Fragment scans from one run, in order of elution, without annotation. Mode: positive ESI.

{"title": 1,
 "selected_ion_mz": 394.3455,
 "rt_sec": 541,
 "masses": [322.299, 250.754, 361.186, 323.246, 288.843, 265.897, 184.973, 280.838, 136.072, 300.803, 177.011, 190.911, 226.993, 322.257, 226.966, 360.748, 186.012, 390.038],
 "heights": [1.00, 0.90, 0.86, 0.82, 0.80, 0.75, 0.74, 0.74, 0.72, 0.71, 0.61, 0.61, 0.55, 0.55, 0.54, 0.43, 0.42, 0.42]}

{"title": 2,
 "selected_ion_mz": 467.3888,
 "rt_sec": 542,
 "masses": [465.373, 293.211, 465.438, 283.271, 184.886, 98.984, 172.985, 182.886, 89.063, 400.814, 181.951, 302.159, 352.803, 351.188, 148.122, 268.764, 298.923, 467.391],
 "heights": [1.00, 0.42, 0.35, 0.34, 0.33, 0.32, 0.30, 0.30, 0.29, 0.29, 0.27, 0.27, 0.27, 0.26, 0.26, 0.26, 0.25, 0.25]}

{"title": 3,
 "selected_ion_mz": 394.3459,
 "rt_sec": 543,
 "masses": [394.347, 190.903, 372.214, 229.121, 135.003, 184.890, 379.308, 120.990, 346.850, 251.163, 345.773, 349.249, 182.891, 90.979, 186.905, 226.951, 349.179, 236.993],
 "heights": [1.00, 0.40, 0.38, 0.33, 0.30, 0.29, 0.29, 0.29, 0.28, 0.26, 0.26, 0.25, 0.24, 0.23, 0.21, 0.21, 0.16, 0.15]}

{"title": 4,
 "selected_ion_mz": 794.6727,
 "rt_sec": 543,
 "masses": [283.262, 794.669, 255.225, 792.571, 421.222, 157.104, 143.104, 342.786, 116.083, 100.081, 777.499, 748.142, 767.537, 236.186, 177.117, 117.099, 555.372, 341.851],
 "heights": [1.00, 0.46, 0.33, 0.26, 0.24, 0.23, 0.21, 0.21, 0.20, 0.20, 0.20, 0.20, 0.20, 0.19, 0.19, 0.19, 0.18, 0.18]}

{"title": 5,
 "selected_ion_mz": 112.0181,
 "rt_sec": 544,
 "masses": [106.016, 97.011, 109.972, 107.017, 101.010, 110.016, 109.023, 88.008, 110.040],
 "heights": [1.00, 0.86, 0.53, 0.50, 0.46, 0.40, 0.29, 0.25, 0.10]}

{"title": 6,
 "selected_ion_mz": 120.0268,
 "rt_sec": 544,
 "masses": [108.517, 116.972, 99.511, 116.600],
 "heights": [1.00, 0.51, 0.39, 0.05]}

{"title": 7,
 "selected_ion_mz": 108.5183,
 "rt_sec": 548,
 "masses": [106.014],
 "heights": [1.00]}

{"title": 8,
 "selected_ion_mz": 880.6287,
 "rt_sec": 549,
 "masses": [538.520, 556.532, 557.539, 219.113, 718.593, 539.530, 255.226, 480.731, 281.248, 239.202, 529.374, 221.131, 254.279, 285.817, 668.746, 284.297, 638.578, 448.719],
 "heights": [1.00, 0.56, 0.35, 0.33, 0.32, 0.30, 0.27, 0.27, 0.26, 0.25, 0.25, 0.23, 0.23, 0.23, 0.23, 0.22, 0.22, 0.22]}

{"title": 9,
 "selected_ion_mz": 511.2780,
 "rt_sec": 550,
 "masses": [142.939, 120.987, 168.916, 466.403, 284.179, 319.158, 344.772, 312.836, 255.155, 226.953, 75.980, 184.887, 259.876, 507.830, 193.123, 466.734, 205.082, 312.801],
 "heights": [1.00, 0.21, 0.21, 0.21, 0.20, 0.19, 0.19, 0.19, 0.19, 0.18, 0.17, 0.17, 0.17, 0.17, 0.16, 0.15, 0.15, 0.15]}

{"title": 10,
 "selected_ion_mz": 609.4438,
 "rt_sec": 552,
 "masses": [173.154, 185.132, 216.020, 557.646, 214.154, 483.376, 609.448, 594.636, 301.220, 607.554, 76.077, 239.946, 115.113, 273.201, 539.715, 607.821, 233.229, 518.724],
 "heights": [1.00, 0.89, 0.87, 0.83, 0.82, 0.82, 0.82, 0.81, 0.80, 0.73, 0.72, 0.67, 0.66, 0.66, 0.66, 0.66, 0.65, 0.64]}

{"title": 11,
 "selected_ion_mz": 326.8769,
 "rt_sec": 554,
 "masses": [261.896, 90.976, 158.962, 303.872, 325.178, 263.904, 302.911, 282.895, 233.900, 160.925, 158.994, 190.902, 192.905, 279.904, 222.872, 325.242, 282.840, 284.927],
 "heights": [1.00, 0.70, 0.67, 0.48, 0.39, 0.38, 0.38, 0.36, 0.35, 0.34, 0.29, 0.27, 0.24, 0.24, 0.23, 0.22, 0.21, 0.21]}

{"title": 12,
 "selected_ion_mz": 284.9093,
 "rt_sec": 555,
 "masses": [261.890, 279.905, 212.881, 220.871, 233.904, 182.905, 263.091, 216.923, 204.169, 251.909, 240.254, 168.048, 192.880, 115.959, 283.218, 173.129, 117.911, 228.898],
 "heights": [1.00, 0.66, 0.62, 0.56, 0.55, 0.54, 0.53, 0.49, 0.48, 0.47, 0.44, 0.43, 0.41, 0.38, 0.36, 0.34, 0.32, 0.32]}

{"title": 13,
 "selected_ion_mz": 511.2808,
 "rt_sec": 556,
 "masses": [142.938, 336.801, 158.966, 89.062, 106.044, 185.948, 183.955, 226.960, 239.149, 300.844, 217.926, 469.711, 469.383, 256.077, 467.735, 107.087, 218.922, 490.795],
 "heights": [1.00, 0.40, 0.40, 0.36, 0.35, 0.33, 0.28, 0.27, 0.26, 0.26, 0.25, 0.25, 0.23, 0.23, 0.23, 0.22, 0.21, 0.21]}

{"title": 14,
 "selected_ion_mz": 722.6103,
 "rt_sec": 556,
 "masses": [255.228, 722.612, 256.236, 227.197, 558.008, 383.933, 175.144, 543.351, 489.409, 228.204, 181.951, 257.236, 331.731, 633.509, 107.965, 164.924, 301.286, 441.351],
 "heights": [1.00, 0.90, 0.53, 0.47, 0.45, 0.42, 0.38, 0.38, 0.36, 0.35, 0.33, 0.33, 0.33, 0.33, 0.32, 0.32, 0.32, 0.32]}

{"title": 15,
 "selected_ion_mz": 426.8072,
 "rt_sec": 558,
 "masses": [90.977, 323.792, 243.848, 312.836, 165.084, 101.056, 242.850, 342.797, 257.973, 184.883, 342.767, 311.835, 287.207, 258.887, 387.236, 386.743],
 "heights": [1.00, 0.48, 0.47, 0.45, 0.42, 0.39, 0.38, 0.38, 0.34, 0.33, 0.32, 0.30, 0.28, 0.25, 0.23, 0.20]}

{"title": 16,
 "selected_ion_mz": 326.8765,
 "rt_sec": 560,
 "masses": [90.978, 158.964, 184.891, 199.894, 251.908, 151.037, 160.912, 208.909, 222.860, 197.032, 286.173, 210.876, 284.914, 325.260, 281.905, 118.004, 135.003, 212.882],
 "heights": [1.00, 0.73, 0.52, 0.52, 0.51, 0.48, 0.48, 0.46, 0.45, 0.43, 0.43, 0.42, 0.41, 0.41, 0.40, 0.39, 0.39, 0.37]}

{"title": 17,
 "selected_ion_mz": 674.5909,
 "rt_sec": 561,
 "masses": [674.582, 281.247, 664.486, 511.281, 580.954, 365.297, 168.038, 193.070, 142.940, 295.301, 161.121, 367.344, 216.897, 330.241, 529.282, 263.233, 226.870, 343.334],
 "heights": [1.00, 0.65, 0.47, 0.43, 0.41, 0.39, 0.37, 0.37, 0.36, 0.36, 0.35, 0.35, 0.35, 0.35, 0.33, 0.31, 0.31, 0.31]}

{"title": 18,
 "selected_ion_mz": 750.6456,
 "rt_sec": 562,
 "masses": [750.643, 283.269, 255.232, 255.254, 719.894, 269.247, 256.248, 601.452, 357.316, 675.430, 279.198, 242.899, 190.907, 659.509, 284.265, 120.987, 268.239, 347.338],
 "heights": [1.00, 0.68, 0.61, 0.44, 0.42, 0.39, 0.37, 0.32, 0.29, 0.29, 0.29, 0.28, 0.28, 0.27, 0.26, 0.25, 0.25, 0.25]}

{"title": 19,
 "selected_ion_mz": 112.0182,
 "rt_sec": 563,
 "masses": [109.014, 102.047, 102.005],
 "heights": [1.00, 0.44, 0.23]}

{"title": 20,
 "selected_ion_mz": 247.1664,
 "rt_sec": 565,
 "masses": [124.090, 247.164, 80.946, 204.149, 189.102, 211.130, 167.108, 162.907, 172.084],
 "heights": [1.00, 0.96, 0.69, 0.57, 0.51, 0.50, 0.50, 0.49, 0.46]}

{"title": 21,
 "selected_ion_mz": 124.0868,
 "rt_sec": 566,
 "masses": [124.087, 123.091, 124.037, 123.968, 123.111],
 "heights": [1.00, 0.21, 0.15, 0.10, 0.09]}

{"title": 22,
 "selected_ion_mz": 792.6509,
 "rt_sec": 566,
 "masses": [281.249, 792.651, 649.413, 282.253, 324.883, 125.135, 303.196, 790.684, 169.196, 267.104, 191.177, 561.393, 117.090, 505.739, 626.757, 497.769, 297.279, 270.248],
 "heights": [1.00, 0.81, 0.68, 0.60, 0.60, 0.56, 0.54, 0.52, 0.51, 0.49, 0.48, 0.46, 0.44, 0.44, 0.44, 0.44, 0.43, 0.42]}

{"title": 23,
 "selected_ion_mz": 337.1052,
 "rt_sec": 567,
 "masses": [337.103, 190.952, 218.919, 234.825, 313.885, 196.026, 222.919, 320.288, 318.263, 322.969],
 "heights": [1.00, 0.39, 0.33, 0.33, 0.33, 0.28, 0.27, 0.20, 0.19, 0.19]}

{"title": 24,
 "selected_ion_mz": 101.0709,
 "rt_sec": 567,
 "masses": [101.071],
 "heights": [1.00]}

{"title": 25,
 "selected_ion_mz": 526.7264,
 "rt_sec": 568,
 "masses": [208.914, 190.899, 456.840, 158.968, 192.910, 190.779, 352.794, 484.672, 185.887, 360.872, 184.886, 89.059, 177.117, 198.858, 362.869, 477.884, 318.161, 420.732],
 "heights": [1.00, 0.91, 0.80, 0.65, 0.64, 0.59, 0.59, 0.54, 0.53, 0.53, 0.50, 0.47, 0.47, 0.47, 0.45, 0.45, 0.44, 0.43]}

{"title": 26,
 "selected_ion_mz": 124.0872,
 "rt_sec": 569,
 "masses": [124.087, 105.027],
 "heights": [1.00, 0.06]}

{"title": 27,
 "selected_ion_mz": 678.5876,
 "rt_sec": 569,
 "masses": [255.227, 678.581, 300.813, 201.161, 114.093, 358.815, 252.874, 176.139, 606.078, 342.789, 538.505, 261.156, 306.894, 442.859, 269.246, 373.265, 216.923, 284.818],
 "heights": [1.00, 0.81, 0.47, 0.39, 0.35, 0.34, 0.33, 0.33, 0.32, 0.32, 0.30, 0.30, 0.30, 0.30, 0.29, 0.29, 0.28, 0.28]}

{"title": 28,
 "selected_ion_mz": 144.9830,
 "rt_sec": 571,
 "masses": [121.966, 144.981, 103.954, 104.976, 135.165, 122.156],
 "heights": [1.00, 0.60, 0.36, 0.20, 0.07, 0.03]}

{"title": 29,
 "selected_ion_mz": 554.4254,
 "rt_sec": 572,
 "masses": [216.921, 311.260, 430.262, 284.813, 116.122, 313.277, 285.259, 551.370, 321.931, 158.866, 250.254, 537.022, 218.919, 202.913, 244.840, 296.149, 355.066, 515.714],
 "heights": [1.00, 0.87, 0.73, 0.68, 0.59, 0.55, 0.54, 0.54, 0.52, 0.50, 0.50, 0.48, 0.47, 0.46, 0.44, 0.44, 0.42, 0.42]}

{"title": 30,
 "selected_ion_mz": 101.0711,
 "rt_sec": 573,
 "masses": [101.069, 82.937],
 "heights": [1.00, 0.33]}

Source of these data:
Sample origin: Homo sapiens
Mass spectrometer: maXis
Material: skin swab, Armpit
Method: C18 positive ESI, maXis Q-TOF
Time: week 1.5
Clinical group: healthy
Treatment: no beauty products
Title: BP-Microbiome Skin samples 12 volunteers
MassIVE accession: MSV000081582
